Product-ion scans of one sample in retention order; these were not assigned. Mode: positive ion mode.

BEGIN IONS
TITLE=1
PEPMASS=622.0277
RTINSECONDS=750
622.0258 999
601.1458 69
570.7487 65
567.0359 99
557.9990 113
549.8164 42
547.1125 125
543.8593 70
541.0089 48
540.0084 64
478.0162 110
477.9802 136
472.2574 65
455.9874 80
410.8773 107
397.7935 119
391.8297 89
333.9502 65
294.9744 117
294.7797 106
287.7612 90
274.9184 115
258.9126 111
END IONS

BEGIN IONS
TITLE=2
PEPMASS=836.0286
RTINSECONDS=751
836.0397 999
809.0432 84
809.0018 104
807.9969 972
749.8305 71
740.6582 160
734.6575 89
731.2109 94
714.8326 101
694.8568 88
684.6052 77
663.5644 98
654.7335 167
642.4056 157
640.6624 91
622.7578 115
597.7657 98
597.7138 104
570.8339 113
566.7615 143
564.7827 111
562.7621 108
539.0080 88
534.7852 77
505.9875 96
448.6683 155
410.7077 118
371.9840 103
END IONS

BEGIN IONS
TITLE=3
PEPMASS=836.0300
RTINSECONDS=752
836.0303 418
809.0249 78
808.0039 999
797.9697 84
789.1273 50
749.0557 51
697.3329 84
684.7276 51
674.9142 81
662.9703 44
659.7097 68
644.7228 73
642.7778 56
590.6204 50
553.3303 82
546.6667 92
545.0168 76
534.6876 79
510.1599 102
502.7380 61
483.8192 67
460.7810 81
451.0517 85
432.9219 49
403.0149 81
355.0704 71
299.0620 105
253.9684 84
END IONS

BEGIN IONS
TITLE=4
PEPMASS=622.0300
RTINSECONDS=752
622.0271 999
585.2710 62
584.7147 126
558.0145 87
544.9677 80
541.0248 64
540.0051 283
539.1855 64
524.9208 50
485.1443 81
460.4178 109
451.1118 109
423.2501 96
413.9726 87
404.9029 79
402.0412 65
388.3632 52
345.1202 86
334.8829 109
222.9635 91
END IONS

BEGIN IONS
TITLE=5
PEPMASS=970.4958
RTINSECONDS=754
952.4634 76
950.9569 127
940.9564 101
923.0196 285
922.0115 999
902.0018 84
843.6747 113
807.9965 122
805.1425 83
789.9887 77
756.5381 111
747.9851 82
732.5536 83
725.6644 127
677.9854 131
647.2070 76
596.8091 109
520.0106 120
507.4933 123
446.4994 80
442.4884 91
433.4937 113
426.3098 77
418.0567 174
413.2733 130
412.2750 116
327.1683 91
315.8517 84
END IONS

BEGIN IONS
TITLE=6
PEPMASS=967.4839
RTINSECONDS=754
962.6052 158
949.9583 100
949.4754 158
933.8999 104
923.2073 92
923.0524 328
923.0078 396
922.5275 89
922.0037 999
885.8124 126
845.7725 138
831.8832 247
828.6236 96
782.9240 111
740.7277 147
738.9276 87
722.7918 90
716.8342 111
712.9345 92
700.9166 98
662.4711 121
659.8710 94
651.7454 109
650.6578 164
636.9115 98
519.5196 175
423.3769 98
361.1553 130
END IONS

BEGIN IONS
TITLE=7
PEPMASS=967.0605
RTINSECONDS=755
940.9658 105
923.0222 297
922.0015 999
825.9621 145
821.5455 107
787.0795 126
754.3665 155
720.2339 177
717.8376 114
717.7863 159
682.6415 109
662.1736 107
661.9189 173
658.8604 145
655.9014 134
649.2111 142
643.5883 103
637.8748 103
574.2682 213
553.0830 138
517.8202 138
511.1347 147
404.4911 153
392.9259 171
354.6505 155
347.1425 124
309.8231 149
266.9145 145
END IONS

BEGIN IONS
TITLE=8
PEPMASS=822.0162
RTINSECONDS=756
822.0167 999
741.0366 88
729.7765 64
703.6374 103
695.0460 119
694.7950 82
672.6295 109
666.8831 107
660.7333 92
654.9449 191
628.9987 149
612.7529 125
571.8727 64
569.0419 88
550.7516 90
548.8095 84
504.8979 105
490.8612 82
486.8016 100
474.7460 123
466.8774 94
442.8430 123
438.9429 141
431.2184 74
420.8465 183
417.8057 103
409.9901 97
255.1850 181
END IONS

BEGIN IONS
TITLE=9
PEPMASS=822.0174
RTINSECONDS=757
822.0199 999
738.8527 288
734.5185 314
732.8514 210
713.9711 288
654.7355 275
650.7045 167
647.0549 275
639.0958 242
604.8495 193
602.6848 92
534.9400 190
517.0804 324
510.6874 115
498.4467 160
482.8975 334
461.8780 223
457.8040 236
376.9177 160
348.9817 272
339.9546 233
262.8679 131
END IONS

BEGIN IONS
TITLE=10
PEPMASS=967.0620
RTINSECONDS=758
954.8848 50
924.0059 93
923.0338 60
922.0146 999
902.0994 84
901.9737 57
900.8542 84
898.9400 48
878.8417 69
871.8253 97
818.7246 76
813.9299 89
813.7046 44
811.6622 51
794.6529 46
790.9971 74
763.6978 62
739.7369 101
714.7024 59
702.8066 110
637.1047 61
635.9055 43
511.9138 46
442.3007 64
439.8561 106
431.3885 97
410.9309 122
330.0580 65
END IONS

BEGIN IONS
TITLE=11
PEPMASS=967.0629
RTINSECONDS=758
924.0143 209
923.8871 102
923.0082 360
922.0028 999
863.9324 93
839.8774 93
814.9222 106
809.0051 91
789.9680 98
774.9906 145
762.8004 117
761.2994 115
750.5552 211
727.6643 128
677.9932 135
659.7764 91
654.9371 139
644.0460 189
591.7981 158
580.9479 91
542.7590 126
538.8080 96
457.5428 211
451.9874 174
420.0712 98
334.0483 117
301.0498 163
249.9468 104
END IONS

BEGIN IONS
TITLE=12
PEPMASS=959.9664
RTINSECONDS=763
957.9945 999
944.0034 126
922.0967 104
921.9979 212
901.9996 90
888.7363 90
863.7812 223
832.5394 105
825.9661 98
816.8149 88
799.7372 90
790.5800 121
776.8698 130
773.7228 84
758.7275 86
738.8245 116
697.7639 116
658.7690 79
606.9462 170
578.7557 146
560.8867 105
492.2126 116
433.4738 137
420.3934 195
386.4735 104
383.0186 104
353.9292 126
211.1391 144
END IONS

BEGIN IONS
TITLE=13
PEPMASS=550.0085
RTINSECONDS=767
529.9341 412
527.2585 636
514.7864 517
497.9514 405
473.1864 545
471.4847 629
462.9883 650
453.9499 573
442.4805 776
441.4958 782
433.9310 999
424.9051 454
423.4480 510
413.9527 398
411.8223 398
405.1519 503
396.9167 510
395.7253 447
384.0251 705
370.8659 768
350.9372 454
333.1638 489
327.0756 726
310.9737 636
287.2814 517
267.0731 705
223.0421 398
186.9447 671
END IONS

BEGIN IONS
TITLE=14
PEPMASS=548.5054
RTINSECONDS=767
540.8964 419
534.3301 866
496.7267 657
452.9921 999
443.4652 913
432.9875 628
400.8917 723
393.7741 761
386.8323 761
267.9881 485
203.0493 438
END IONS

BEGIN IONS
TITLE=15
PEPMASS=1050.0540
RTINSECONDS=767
1047.9296 140
1029.9032 235
1023.9637 89
1012.9146 148
1011.9258 497
1010.9423 83
1006.9683 154
1005.9246 249
997.8759 91
983.9296 152
970.9872 89
923.0395 91
922.0052 999
902.3099 136
897.9622 133
882.4562 111
862.7811 113
839.7986 144
834.7658 79
829.9561 135
796.6035 105
788.9932 136
781.8693 109
780.6364 129
764.6285 101
724.7413 107
584.7852 79
561.5447 158
END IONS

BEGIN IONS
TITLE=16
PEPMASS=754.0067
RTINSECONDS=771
713.9656 227
711.9564 999
694.9279 127
673.5934 140
667.8657 59
660.6700 80
639.7585 144
598.8506 103
567.8589 108
560.7726 54
529.7423 73
464.0979 129
457.9676 95
439.8601 112
426.8435 103
413.2710 134
401.8567 119
350.8602 127
239.0936 154
END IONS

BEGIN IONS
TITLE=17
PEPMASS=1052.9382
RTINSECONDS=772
1049.9249 143
1047.9048 180
1029.9407 177
1027.9114 130
1024.9701 79
1022.9990 98
1021.9111 173
1014.0128 93
1012.9178 157
1011.9101 477
1005.9660 185
947.3362 88
944.0422 104
923.0215 344
921.9933 999
832.6406 77
827.8731 95
773.7217 75
771.7436 116
758.5292 77
718.7618 87
662.6907 79
636.9645 148
598.4573 153
486.8355 167
377.2343 106
355.0770 157
347.1790 88
END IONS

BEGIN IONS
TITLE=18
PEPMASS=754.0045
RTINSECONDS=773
713.9833 136
713.9461 110
712.9709 94
711.9647 999
653.1794 94
626.8361 57
580.0061 78
579.9532 49
568.1143 92
549.8142 70
524.9191 66
524.7654 65
496.7454 92
492.9866 92
487.6933 136
487.0356 74
464.8615 115
463.3218 155
448.9243 186
423.9104 81
423.0052 81
414.9018 113
365.0494 82
END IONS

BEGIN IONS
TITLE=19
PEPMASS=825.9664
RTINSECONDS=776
825.9628 999
822.9977 122
822.0196 137
817.9682 24
777.2927 41
729.4443 41
721.6650 55
702.7108 54
695.9564 105
693.9495 77
673.9278 46
670.7147 29
663.8575 30
654.9161 53
648.2352 57
643.6746 25
629.8223 45
617.7089 45
586.6622 52
581.9388 107
565.6435 61
546.9052 44
542.9079 52
525.7742 55
523.1115 70
499.8908 57
466.0400 31
362.2194 71
END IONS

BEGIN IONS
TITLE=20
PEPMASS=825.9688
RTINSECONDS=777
825.9663 999
823.0342 114
822.0162 132
821.5403 18
768.9319 42
768.3661 41
760.9760 39
698.6517 35
688.3911 52
677.9511 43
671.4794 52
661.0448 24
562.7369 27
557.0529 36
551.1602 41
550.8950 31
527.9393 41
523.8165 29
520.7581 30
510.2820 26
496.3449 29
480.7722 35
434.9705 32
389.0407 37
358.8628 44
303.0825 38
END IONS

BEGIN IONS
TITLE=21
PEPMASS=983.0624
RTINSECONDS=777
943.9915 264
940.9633 103
925.0209 39
924.0343 65
923.0204 326
922.0147 999
891.0311 91
867.4782 83
850.9341 77
819.8023 75
756.4844 106
747.0436 128
742.2156 81
711.7291 36
583.1560 108
540.7521 70
517.1597 70
510.7228 92
507.8972 94
428.3284 127
426.8721 92
411.4499 135
261.0743 77
END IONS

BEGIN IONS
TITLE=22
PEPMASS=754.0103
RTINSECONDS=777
715.9537 50
713.9545 644
712.9675 395
711.9536 999
660.3419 50
634.7058 81
625.9930 123
608.2346 127
607.9586 95
603.0103 120
602.6296 125
579.9405 125
560.7003 71
532.9598 164
504.8412 112
462.9607 95
441.9522 79
434.7761 102
431.9327 69
426.8588 183
412.8679 93
396.0350 64
END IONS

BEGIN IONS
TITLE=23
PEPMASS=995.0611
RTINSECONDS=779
923.0287 122
922.1510 65
922.0091 999
921.6886 112
902.0082 78
858.9222 90
843.8629 61
814.8676 105
809.5960 95
796.7038 98
786.7163 38
771.8763 81
767.6401 77
744.9345 94
739.8281 38
699.7146 69
614.8687 89
610.7750 103
564.8024 70
552.8535 74
530.8766 99
527.9384 56
499.0009 135
495.8047 73
458.8369 74
444.0499 46
394.8982 77
383.8167 152
END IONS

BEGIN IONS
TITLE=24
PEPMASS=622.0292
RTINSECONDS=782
622.0276 999
582.9622 52
552.9387 72
542.2026 65
540.0037 160
498.5036 78
465.1093 100
455.9997 73
439.0410 92
428.9293 85
401.9173 85
393.9792 51
390.8802 86
376.8910 64
374.8398 150
246.9869 121
END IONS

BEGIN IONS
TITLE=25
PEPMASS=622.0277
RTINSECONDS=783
622.0276 999
616.9338 74
570.4578 112
559.0309 63
558.0225 59
547.8879 92
540.0030 66
478.9774 43
477.9882 96
475.9875 64
439.0687 50
410.2407 36
398.3633 95
376.8314 56
332.2202 99
307.1958 112
288.9303 102
268.7964 138
248.9364 96
226.9754 193
END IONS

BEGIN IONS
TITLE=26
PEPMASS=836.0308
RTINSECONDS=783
836.0389 402
810.0088 73
808.9996 134
808.9667 94
808.2759 102
808.0916 78
808.0049 999
724.6392 74
724.3419 82
675.9855 115
660.6269 81
655.9603 88
650.7560 70
608.8979 92
574.9423 57
549.1312 95
540.7557 60
492.8288 110
380.0154 85
300.0724 95
295.9212 70
252.9399 38
223.9671 155
END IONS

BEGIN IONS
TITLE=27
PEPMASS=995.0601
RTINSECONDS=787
967.4630 112
937.7483 73
922.9968 313
922.0060 999
921.8226 51
902.0413 97
836.5761 58
777.9755 135
772.6128 47
758.3064 82
744.7067 101
725.0594 94
722.7611 126
718.6273 54
695.7877 109
605.7157 59
368.9366 101
END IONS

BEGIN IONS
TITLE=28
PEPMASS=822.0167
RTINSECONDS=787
822.0105 999
693.9416 149
678.7515 147
661.7250 95
648.2392 78
638.2264 128
630.8468 196
626.7234 70
582.8187 89
494.7864 70
493.0735 111
482.9210 89
457.9370 144
418.9675 114
399.2035 128
END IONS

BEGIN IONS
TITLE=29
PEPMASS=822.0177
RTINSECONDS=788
822.0132 999
808.9687 245
705.8549 242
676.8363 126
669.9259 210
624.9639 135
616.9977 229
594.7061 168
587.7200 135
582.8944 164
520.7836 258
497.9800 226
488.9308 126
453.3173 129
END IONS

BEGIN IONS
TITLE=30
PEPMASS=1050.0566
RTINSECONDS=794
1048.0037 158
1047.9297 162
1029.9299 379
1013.9510 158
1012.8922 154
1011.9039 830
1006.9692 186
1005.9645 758
995.9835 114
995.9404 137
922.0095 999
900.4540 166
882.0503 131
881.9974 120
805.5757 133
784.7914 112
772.0605 156
770.7476 126
736.6183 137
666.9185 185
656.9067 133
576.0085 166
565.9576 116
507.8846 148
481.3577 131
449.3753 122
432.3180 135
313.2817 122
END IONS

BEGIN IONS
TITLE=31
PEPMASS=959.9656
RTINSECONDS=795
958.1720 109
958.1044 111
957.9890 999
954.0381 86
940.9922 106
929.2391 106
902.0031 112
882.7734 89
831.0270 84
815.7174 96
725.8578 92
721.7714 149
687.3301 144
684.8217 91
644.9467 109
635.9003 139
628.9009 111
617.5674 97
606.7586 135
588.7250 104
579.0005 86
567.6721 101
480.9848 145
451.7987 223
441.0846 211
372.0641 127
354.9062 87
173.0779 104
END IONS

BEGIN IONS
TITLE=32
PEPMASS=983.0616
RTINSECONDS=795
944.9796 46
943.9850 134
925.6575 54
924.0029 47
923.0095 417
922.0134 999
901.9796 93
866.6806 67
816.8188 79
790.5882 49
789.9954 46
783.8599 54
775.8851 54
775.7220 61
745.8644 49
729.2703 157
724.5941 77
714.7908 85
713.6238 53
690.6888 71
678.0315 82
669.6343 64
660.8594 85
645.3758 64
451.0566 121
427.9064 128
423.0969 102
369.9240 96
END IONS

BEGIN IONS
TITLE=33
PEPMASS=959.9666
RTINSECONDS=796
957.9863 999
927.2065 91
925.6567 58
921.9976 265
901.9913 112
830.8495 87
816.9859 94
813.8466 109
811.0389 78
784.5708 156
778.6213 91
769.9800 82
747.7249 125
736.8127 96
724.5874 100
706.8070 116
694.6996 74
632.7864 123
611.7036 91
583.2662 47
562.8821 94
488.9384 85
485.9341 147
402.8684 136
350.4250 185
329.9061 160
312.9791 145
265.0174 123
END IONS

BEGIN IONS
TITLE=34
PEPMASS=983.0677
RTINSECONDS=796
944.0099 140
924.3749 33
924.0544 66
923.9902 38
923.6317 30
923.0009 140
922.0096 999
872.0165 44
805.6918 56
792.6470 48
789.9675 31
777.3406 69
764.6514 49
734.6802 35
701.8887 85
678.9653 41
659.8436 35
657.7672 71
645.8339 74
616.8163 72
611.6424 87
532.6888 61
525.0364 142
429.9104 148
421.8521 77
405.3049 38
386.8918 110
236.1630 93
END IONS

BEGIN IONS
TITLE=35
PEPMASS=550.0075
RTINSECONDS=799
545.9516 383
521.1421 708
516.5129 941
512.0223 508
511.9965 341
506.2846 441
471.0438 483
453.9602 275
447.2334 283
434.4593 691
425.1283 316
399.8705 999
398.8405 508
389.2557 624
365.7643 316
365.3578 616
340.9731 649
328.9699 641
328.8778 350
227.0583 500
166.9364 774
END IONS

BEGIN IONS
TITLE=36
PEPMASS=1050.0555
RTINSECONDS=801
1048.0139 125
1047.9248 164
1030.9200 110
1029.9149 153
1022.8430 177
1014.0325 97
1013.9208 240
1011.9668 160
1011.8967 279
1009.9583 154
1006.9639 164
1005.9718 322
922.0201 999
883.9149 128
850.6636 108
801.7668 138
790.0620 171
788.1418 125
731.8205 97
722.9342 99
704.2854 143
630.7742 121
528.5280 199
513.3779 171
478.9082 123
439.8844 246
437.3416 153
415.9469 123
END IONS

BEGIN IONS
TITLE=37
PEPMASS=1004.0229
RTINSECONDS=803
978.4745 39
954.6143 49
944.9936 345
944.0907 130
943.9922 999
923.0646 67
921.9980 114
902.0188 51
879.8745 42
807.1768 45
806.8193 100
778.9545 75
721.1553 120
704.8439 50
702.9937 85
701.7820 45
659.9707 78
656.1396 80
643.7891 65
544.9998 73
530.7535 39
502.6883 85
456.3967 102
449.0168 68
424.4775 120
397.0374 96
300.9442 57
211.0985 94
END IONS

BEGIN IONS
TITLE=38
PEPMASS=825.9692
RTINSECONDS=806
825.9637 999
824.0886 55
823.0374 38
822.0033 29
695.9578 46
694.9389 36
693.9510 40
670.6122 26
648.1627 49
646.2768 29
633.4580 39
625.8345 28
615.9280 40
602.7449 45
593.1722 43
591.9640 31
582.9551 36
582.7379 29
579.7733 35
562.7495 35
562.7079 43
552.7501 32
540.9518 28
524.6378 32
491.1029 43
469.9150 36
462.8549 33
421.0112 43
END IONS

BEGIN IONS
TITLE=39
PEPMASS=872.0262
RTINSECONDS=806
872.0165 214
830.9075 50
829.9830 999
778.8169 106
778.5270 56
736.5639 93
719.1605 139
690.7661 104
688.6085 98
681.5104 67
669.8705 79
653.9299 54
642.2823 231
641.8210 79
616.9750 149
564.8740 50
554.8717 212
553.7906 118
520.8492 75
444.8556 125
349.0889 189
249.1589 123
END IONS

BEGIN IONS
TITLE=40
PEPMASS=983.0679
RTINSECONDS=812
973.9460 31
947.7966 35
944.9767 80
943.9880 161
924.0044 37
922.9973 193
922.0116 999
850.6193 39
830.0765 59
804.0327 56
802.5872 51
795.6304 40
784.9477 62
780.6140 54
760.6991 60
759.8735 44
732.9150 35
731.6775 56
703.5689 34
651.0364 50
589.3464 47
516.8791 33
495.9430 62
487.8208 38
468.8963 90
461.0841 79
425.9904 35
221.0870 83
END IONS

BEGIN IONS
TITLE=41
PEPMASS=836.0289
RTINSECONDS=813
836.0357 652
809.9884 106
808.9745 86
808.0038 999
788.0124 154
776.7682 86
728.9348 114
703.4618 110
672.7073 94
671.8101 98
659.3480 197
649.1077 123
639.8771 85
623.1954 78
610.7975 67
600.8654 86
591.6993 66
589.8606 155
568.9461 157
562.7101 70
550.6824 83
523.8612 86
520.9991 106
496.8261 102
496.7505 117
440.8854 102
356.9430 85
265.9210 77
END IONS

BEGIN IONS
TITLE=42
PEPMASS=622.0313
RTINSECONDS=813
622.0337 999
567.1817 67
558.0138 175
540.0398 101
540.0040 123
503.9161 84
491.1547 73
454.9849 129
433.0318 51
431.8051 80
430.9108 63
404.7915 68
393.9749 85
342.9360 100
310.9939 63
306.0257 80
305.0691 97
241.0346 58
END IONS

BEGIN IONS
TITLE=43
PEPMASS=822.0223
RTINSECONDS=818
822.0161 999
726.9266 145
653.1655 123
650.8007 63
620.7106 206
582.7520 105
579.8711 96
579.6980 107
577.9866 134
557.9692 141
530.9279 94
514.8282 116
502.9477 143
486.7071 107
442.8959 148
400.9889 87
365.9557 154
336.9609 145
268.9603 118
END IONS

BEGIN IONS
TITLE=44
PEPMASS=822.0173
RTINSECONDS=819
822.0165 999
670.7670 304
660.8875 659
642.7783 224
636.6776 601
628.1081 680
604.8314 470
596.2568 492
590.9360 369
586.8942 507
565.9211 348
548.7473 420
542.7330 398
532.4775 536
531.6928 615
530.7905 442
518.8867 326
515.7684 340
458.9860 630
432.8489 601
416.8960 449
194.0419 680
175.0391 746
END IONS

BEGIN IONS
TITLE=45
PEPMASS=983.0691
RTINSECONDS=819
945.0291 104
944.0224 120
943.9699 48
934.9640 51
923.0081 131
922.0073 999
921.8055 28
842.8513 56
842.6432 49
807.9985 107
784.5981 55
770.9951 37
675.7611 40
614.8698 117
614.7557 69
604.5692 70
566.9067 69
537.7922 56
469.9178 62
266.2182 99
END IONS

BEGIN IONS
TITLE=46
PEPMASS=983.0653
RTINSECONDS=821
946.0107 48
944.0889 45
943.9921 169
923.0001 81
922.0052 999
921.9193 43
854.9239 42
849.0899 81
814.6931 68
814.6160 39
808.0652 61
795.5577 35
788.0311 45
782.7991 42
775.7519 50
775.4946 105
762.7050 64
698.5994 66
674.7454 82
623.6040 85
583.0329 41
572.8925 48
519.9996 57
513.1199 70
456.0887 65
455.9290 96
323.1480 52
231.0657 58
END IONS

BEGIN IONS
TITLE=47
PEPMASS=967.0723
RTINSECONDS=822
923.0117 245
922.0100 999
863.8920 94
833.1598 117
822.6717 66
821.6622 99
811.6600 90
809.0157 107
774.8583 71
772.8397 94
763.7256 90
763.1401 51
726.9308 82
698.9275 107
680.6146 68
677.9666 157
676.6763 56
675.7123 99
666.7701 60
654.9218 140
642.6392 75
634.8631 112
624.9051 107
623.6232 124
591.2080 65
586.9214 194
456.7267 83
401.8926 106
END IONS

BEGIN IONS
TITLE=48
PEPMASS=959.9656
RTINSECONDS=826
958.0001 999
902.0090 113
863.9307 101
856.6077 154
821.7620 81
808.0145 92
806.1542 118
779.6910 129
769.3552 81
760.7319 131
753.0364 95
742.7643 95
725.0974 115
724.9000 80
681.8129 95
677.0339 88
632.7144 104
583.7596 118
574.8824 120
545.0674 131
480.4818 246
464.9664 136
460.8171 154
433.4807 145
419.9162 140
414.2719 81
363.4246 72
345.1638 85
END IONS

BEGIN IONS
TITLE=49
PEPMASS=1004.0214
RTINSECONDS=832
955.9368 69
944.9945 221
944.1797 49
943.9937 999
922.0488 52
859.1054 52
837.9089 51
802.5955 62
769.1677 61
763.5815 69
754.9881 81
749.8488 76
705.3255 68
687.7457 52
650.6118 91
638.8055 59
634.8912 49
614.7162 49
612.7808 55
556.7722 49
549.9890 108
545.5308 85
531.9944 99
501.9431 94
444.3946 104
381.0113 126
335.0929 99
302.7609 61
END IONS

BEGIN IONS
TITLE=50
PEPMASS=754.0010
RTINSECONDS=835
713.9512 365
712.9525 238
712.0277 59
711.9587 999
693.9561 150
676.8759 118
622.9486 55
622.8062 76
618.9180 91
616.8237 110
542.6088 103
540.8063 93
495.1754 122
481.9662 190
467.3071 82
417.4104 183
389.0496 188
379.8478 164
END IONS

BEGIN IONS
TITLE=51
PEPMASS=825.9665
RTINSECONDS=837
825.9686 999
822.0146 44
771.2300 39
721.7495 33
711.9724 40
710.9810 38
693.9466 24
693.1445 42
662.7729 26
647.8894 40
647.2237 56
632.8105 22
620.0488 21
617.9192 36
595.9734 40
580.7635 39
571.7647 24
533.3622 52
532.6874 52
522.7371 57
520.8591 48
484.8279 27
483.1632 51
457.0466 38
362.8288 26
308.9215 45
263.0027 63
240.9877 48
END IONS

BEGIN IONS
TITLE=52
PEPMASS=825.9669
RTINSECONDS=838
825.9665 999
822.1422 54
746.9538 27
694.9465 36
694.8710 37
689.9841 47
676.7365 34
667.8339 24
651.7136 51
645.7310 47
631.1407 36
631.0272 39
605.3239 59
583.9856 28
579.8336 37
578.9171 31
567.8998 75
555.4133 45
538.6904 26
510.8710 37
434.9044 53
405.2610 29
401.8183 36
366.8785 32
END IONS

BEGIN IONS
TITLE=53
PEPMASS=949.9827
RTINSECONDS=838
947.0614 154
947.0095 222
946.0551 142
945.9970 572
943.9690 155
942.0043 126
940.9841 179
923.0310 123
922.0064 999
921.6943 125
868.8882 102
868.5748 106
827.9697 108
814.7594 138
808.6471 114
788.7222 99
769.9377 126
766.8679 114
707.9463 133
700.7980 145
694.7251 111
681.1021 111
648.9401 126
614.9858 120
480.4857 150
431.9773 159
415.9048 145
360.9362 126
END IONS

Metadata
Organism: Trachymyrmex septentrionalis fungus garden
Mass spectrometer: maXis
Method: C18 reversed phase, ESI, maXis Q-TOF
Material: fungus garden
Extract: dichloromethane/methanol
Study: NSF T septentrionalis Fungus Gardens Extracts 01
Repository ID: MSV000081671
